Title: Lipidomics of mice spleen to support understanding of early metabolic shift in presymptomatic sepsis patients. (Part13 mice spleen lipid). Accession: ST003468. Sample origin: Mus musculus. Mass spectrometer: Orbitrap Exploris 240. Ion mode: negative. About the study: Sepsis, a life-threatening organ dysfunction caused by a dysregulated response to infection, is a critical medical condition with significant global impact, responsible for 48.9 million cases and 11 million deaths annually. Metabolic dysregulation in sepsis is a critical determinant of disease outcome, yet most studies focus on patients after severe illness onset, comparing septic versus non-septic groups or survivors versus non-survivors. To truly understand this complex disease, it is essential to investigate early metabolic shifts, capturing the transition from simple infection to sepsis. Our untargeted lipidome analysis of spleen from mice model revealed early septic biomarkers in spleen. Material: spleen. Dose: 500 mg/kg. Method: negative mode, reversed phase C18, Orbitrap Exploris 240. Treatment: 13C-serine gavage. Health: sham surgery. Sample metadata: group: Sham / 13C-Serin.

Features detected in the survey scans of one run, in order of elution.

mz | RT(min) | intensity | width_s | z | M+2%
795.963 | 3.53 | 1.7e5 | 3 | 1 | 109
708.076 | 3.53 | 1.6e5 | 4 | - | -
229.920 | 3.53 | 1.4e5 | 31 | - | -
681.078 | 3.58 | 4.0e5 | 4 | 1 | 38
689.974 | 3.58 | 2.2e5 | 4 | 1 | 95
700.002 | 3.58 | 1.9e5 | 3 | 1 | 66
219.892 | 3.59 | 1.1e5 | 14 | - | -
205.840 | 3.61 | 3.7e5 | 27 | - | -
621.111 | 3.62 | 2.7e5 | 4 | 1 | 27
630.007 | 3.62 | 1.4e5 | 4 | 1 | 89
640.036 | 3.62 | 1.2e5 | 4 | 1 | 55
207.837 | 3.63 | 3.8e5 | 29 | - | -
209.834 | 3.63 | 1.3e5 | 27 | - | -
416.074 | 3.64 | 1.3e5 | 14 | - | -
221.889 | 3.64 | 1.1e5 | 27 | - | -
418.071 | 3.66 | 1.0e5 | 16 | - | -
791.487 | 3.71 | 2.0e5 | 4 | - | -
321.904 | 3.71 | 1.3e5 | 33 | - | -
844.014 | 3.72 | 7.0e5 | 8 | 1 | -
814.030 | 3.72 | 6.7e5 | 8 | - | -
831.043 | 3.72 | 5.6e5 | 9 | - | -
872.046 | 3.72 | 2.5e5 | 7 | - | -
538.411 | 3.72 | 2.0e5 | 5 | - | -
817.072 | 3.72 | 1.7e5 | 8 | - | -
870.048 | 3.73 | 6.2e5 | 7 | - | -
868.050 | 3.73 | 5.7e5 | 7 | - | -
878.077 | 3.73 | 3.6e5 | 5 | 1 | -
773.142 | 3.73 | 3.4e5 | 6 | 1 | 52
806.042 | 3.73 | 3.3e5 | 8 | 1 | -
433.102 | 3.73 | 3.3e5 | 5 | - | -
896.082 | 3.73 | 2.6e5 | 5 | - | -
771.146 | 3.73 | 2.6e5 | 7 | 1 | -
886.053 | 3.73 | 2.1e5 | 7 | 1 | -
865.502 | 3.74 | 5.7e5 | 3 | 1 | -
763.156 | 3.74 | 4.5e5 | 5 | 1 | 71
754.178 | 3.74 | 4.3e5 | 5 | - | -
749.166 | 3.74 | 3.1e5 | 4 | - | -
797.164 | 3.74 | 2.8e5 | 5 | 1 | -
507.121 | 3.74 | 2.8e5 | 4 | - | -
775.067 | 3.74 | 2.4e5 | 4 | - | -
888.051 | 3.74 | 2.4e5 | 7 | - | -
766.095 | 3.74 | 2.0e5 | 5 | - | -
294.885 | 3.74 | 2.0e5 | 5 | - | -
783.097 | 3.74 | 1.9e5 | 4 | - | -
829.053 | 3.74 | 1.8e5 | 5 | 1 | -
391.091 | 3.74 | 1.5e5 | 3 | - | -
227.496 | 3.74 | 1.5e5 | 5 | - | -
898.082 | 3.74 | 1.5e5 | 5 | - | -
856.050 | 3.74 | 1.2e5 | 7 | - | -
225.025 | 3.75 | 7.7e5 | 4 | - | -
298.047 | 3.75 | 6.4e5 | 3 | - | -
849.123 | 3.75 | 4.7e5 | 5 | 1 | 57
709.169 | 3.75 | 4.0e5 | 4 | 1 | -
201.071 | 3.75 | 3.5e5 | 4 | - | -
812.103 | 3.75 | 3.4e5 | 5 | - | -
813.105 | 3.75 | 3.1e5 | 4 | 1 | -
867.128 | 3.75 | 3.1e5 | 6 | 1 | -
841.173 | 3.75 | 3.1e5 | 5 | 1 | -
773.068 | 3.75 | 3.1e5 | 5 | - | -
299.044 | 3.75 | 2.8e5 | 4 | - | -
852.121 | 3.75 | 2.6e5 | 5 | - | -
227.492 | 3.75 | 2.5e5 | 5 | - | -
784.098 | 3.75 | 2.3e5 | 3 | - | -
790.176 | 3.75 | 2.2e5 | 3 | - | -
576.863 | 3.75 | 1.5e5 | 5 | - | -
521.080 | 3.75 | 1.5e5 | 3 | - | -
825.061 | 3.75 | 1.5e5 | 7 | - | -
447.064 | 3.76 | 7.3e5 | 4 | 1 | 26
804.139 | 3.76 | 5.9e5 | 7 | 1 | -
869.053 | 3.76 | 5.1e5 | 7 | - | -
203.074 | 3.76 | 4.9e5 | 5 | - | -
843.149 | 3.76 | 2.9e5 | 5 | 1 | 72
880.077 | 3.76 | 2.7e5 | 5 | - | -
871.048 | 3.76 | 2.7e5 | 7 | - | -
445.084 | 3.76 | 1.8e5 | 6 | - | -
431.104 | 3.76 | 1.8e5 | 3 | - | -
357.014 | 3.77 | 4.6e5 | 4 | 1 | -
832.044 | 3.77 | 3.6e5 | 9 | - | -
850.007 | 3.77 | 2.5e5 | 8 | 1 | -
815.153 | 3.77 | 1.8e5 | 3 | - | -
443.247 | 3.79 | 5.4e5 | 5 | 1 | -
833.041 | 3.79 | 5.3e5 | 8 | 1 | 37
645.130 | 3.79 | 4.4e5 | 4 | 1 | 69
669.120 | 3.79 | 3.9e5 | 3 | - | -
670.121 | 3.79 | 3.4e5 | 3 | 1 | -
816.072 | 3.79 | 2.7e5 | 8 | - | -
1347.244 | 3.79 | 1.8e5 | 3 | 1 | -
767.486 | 3.79 | 1.7e5 | 3 | - | -
1180.339 | 3.79 | 1.5e5 | 2 | - | -
649.126 | 3.79 | 1.0e5 | 3 | - | -
844.061 | 3.79 | 9.8e4 | 2 | - | -
754.076 | 3.80 | 5.0e5 | 4 | 1 | 40
815.031 | 3.80 | 2.9e5 | 8 | - | -
841.071 | 3.80 | 2.2e5 | 8 | 1 | -
736.016 | 3.81 | 4.7e5 | 4 | 1 | 46
734.018 | 3.81 | 4.3e5 | 4 | 1 | -
588.170 | 3.81 | 1.2e5 | 5 | 1 | -
591.118 | 3.81 | 9.9e4 | 5 | - | -
559.216 | 3.82 | 4.5e5 | 6 | 1 | 19
568.112 | 3.82 | 4.3e5 | 6 | 1 | 70
578.141 | 3.82 | 4.1e5 | 6 | 1 | 47
749.147 | 3.87 | 1.0e5 | 5 | 1 | 30
774.039 | 3.88 | 7.7e5 | 3 | 1 | 75
595.101 | 3.88 | 7.4e5 | 5 | 1 | 34
755.115 | 3.88 | 7.4e5 | 4 | 1 | 50
784.068 | 3.88 | 5.5e5 | 4 | 1 | 53
721.126 | 3.88 | 2.1e5 | 3 | 1 | 75
748.146 | 3.88 | 1.2e5 | 5 | - | -
341.049 | 3.89 | 2.4e5 | 13 | - | -
217.866 | 3.92 | 1.7e5 | 38 | - | -
346.018 | 3.92 | 1.0e5 | 12 | - | -
219.845 | 3.93 | 6.1e5 | 56 | - | -
210.950 | 3.93 | 4.9e5 | 56 | - | -
256.955 | 3.93 | 4.1e5 | 56 | - | -
841.502 | 3.93 | 3.4e5 | 5 | 1 | 17
493.242 | 3.93 | 2.8e5 | 15 | - | -
215.868 | 3.93 | 2.5e5 | 37 | - | -
299.002 | 3.93 | 2.1e5 | 56 | 1 | -
502.137 | 3.93 | 1.7e5 | 13 | - | -
229.921 | 3.93 | 1.6e5 | 39 | - | -
231.917 | 3.93 | 1.1e5 | 40 | - | -
204.974 | 3.93 | 1.1e5 | 13 | - | -
504.135 | 3.93 | 1.0e5 | 11 | 1 | -
221.842 | 3.94 | 4.4e5 | 54 | - | -
221.025 | 3.94 | 2.5e5 | 56 | - | -
261.892 | 3.94 | 1.9e5 | 11 | - | -
494.106 | 3.94 | 1.3e5 | 11 | 1 | -
783.113 | 3.94 | 1.3e5 | 5 | 1 | -
715.125 | 3.95 | 3.7e5 | 7 | 1 | 48
831.095 | 3.95 | 1.7e5 | 4 | 1 | 38
492.109 | 3.95 | 1.4e5 | 12 | - | -
418.071 | 3.95 | 1.1e5 | 11 | - | -
841.987 | 3.95 | 1.0e5 | 3 | 1 | -
303.939 | 3.96 | 1.1e5 | 11 | - | -
219.892 | 4.00 | 2.3e5 | 9 | - | -
671.098 | 4.02 | 3.9e5 | 3 | 1 | 43
867.518 | 4.02 | 1.4e5 | 5 | 1 | -
719.150 | 4.02 | 1.2e5 | 5 | - | -
803.103 | 4.03 | 5.2e5 | 4 | 1 | 71
448.099 | 4.03 | 3.7e5 | 5 | 1 | 10
454.134 | 4.03 | 3.3e5 | 5 | 1 | 76
412.192 | 4.03 | 3.2e5 | 5 | 1 | -
402.163 | 4.03 | 3.1e5 | 4 | 1 | 29
383.189 | 4.03 | 2.8e5 | 5 | - | -
221.889 | 4.03 | 2.2e5 | 9 | - | -
519.103 | 4.03 | 2.2e5 | 4 | - | -
297.047 | 4.03 | 2.2e5 | 10 | 1 | -
495.221 | 4.03 | 1.8e5 | 5 | 1 | -
421.226 | 4.03 | 1.7e5 | 5 | 1 | -
849.111 | 4.03 | 1.6e5 | 3 | 1 | 77
384.196 | 4.03 | 1.4e5 | 5 | - | -
203.087 | 4.03 | 1.4e5 | 11 | - | -
520.104 | 4.03 | 1.3e5 | 4 | 1 | -
239.949 | 4.03 | 1.2e5 | 38 | - | -
445.238 | 4.03 | 1.2e5 | 5 | 1 | -
468.187 | 4.03 | 1.1e5 | 4 | 1 | 55
491.359 | 4.03 | 1.0e5 | 4 | - | -
731.066 | 4.04 | 5.2e5 | 4 | 1 | 55
641.107 | 4.04 | 5.0e5 | 4 | 1 | 45
505.051 | 4.04 | 4.0e5 | 4 | 1 | 34
685.151 | 4.04 | 3.4e5 | 5 | 1 | 37
667.141 | 4.04 | 2.7e5 | 4 | - | -
668.142 | 4.04 | 2.2e5 | 3 | 1 | 22
504.116 | 4.04 | 2.0e5 | 5 | 1 | 73
744.136 | 4.04 | 1.2e5 | 5 | 1 | 53
225.897 | 4.04 | 1.2e5 | 55 | - | -
821.116 | 4.04 | 1.1e5 | 4 | - | -
822.117 | 4.04 | 1.1e5 | 4 | 1 | 58
721.126 | 4.05 | 6.7e5 | 5 | 1 | 86
748.146 | 4.05 | 4.3e5 | 5 | 1 | 43
784.068 | 4.06 | 3.4e5 | 6 | 1 | 61
732.156 | 4.06 | 1.1e5 | 3 | 1 | -
207.976 | 4.06 | 1.1e5 | 56 | - | -
655.159 | 4.07 | 3.5e5 | 6 | 1 | 42
755.115 | 4.07 | 3.3e5 | 6 | 1 | 52
774.039 | 4.07 | 3.0e5 | 5 | 1 | 88
731.156 | 4.07 | 1.4e5 | 5 | - | -
546.174 | 4.10 | 5.9e5 | 5 | 1 | 89
510.197 | 4.10 | 5.6e5 | 5 | 1 | 58
521.082 | 4.10 | 1.8e5 | 3 | 1 | 31
604.462 | 4.10 | 1.8e5 | 5 | 1 | -
550.167 | 4.10 | 1.7e5 | 5 | 1 | -
803.142 | 4.10 | 1.3e5 | 5 | 1 | -
504.135 | 4.10 | 1.2e5 | 38 | - | -
808.036 | 4.12 | 6.2e5 | 5 | 1 | 107
828.095 | 4.12 | 4.7e5 | 4 | 1 | 49
812.032 | 4.12 | 3.4e5 | 5 | 1 | 27
431.032 | 4.12 | 2.3e5 | 4 | 1 | 23
461.116 | 4.12 | 1.0e5 | 10 | 1 | -
746.117 | 4.14 | 1.1e5 | 4 | - | -
781.092 | 4.14 | 1.0e5 | 5 | 1 | 48
768.109 | 4.15 | 2.2e5 | 5 | 1 | 43
711.161 | 4.15 | 1.8e5 | 4 | 1 | 42
762.071 | 4.15 | 1.8e5 | 4 | 1 | -
745.116 | 4.15 | 1.4e5 | 5 | - | -
859.111 | 4.15 | 1.2e5 | 4 | 1 | 45
754.039 | 4.15 | 1.1e5 | 5 | 1 | -
800.033 | 4.15 | 1.1e5 | 4 | 1 | 43
740.020 | 4.16 | 4.2e5 | 4 | 1 | 54
738.022 | 4.16 | 3.8e5 | 5 | 1 | -
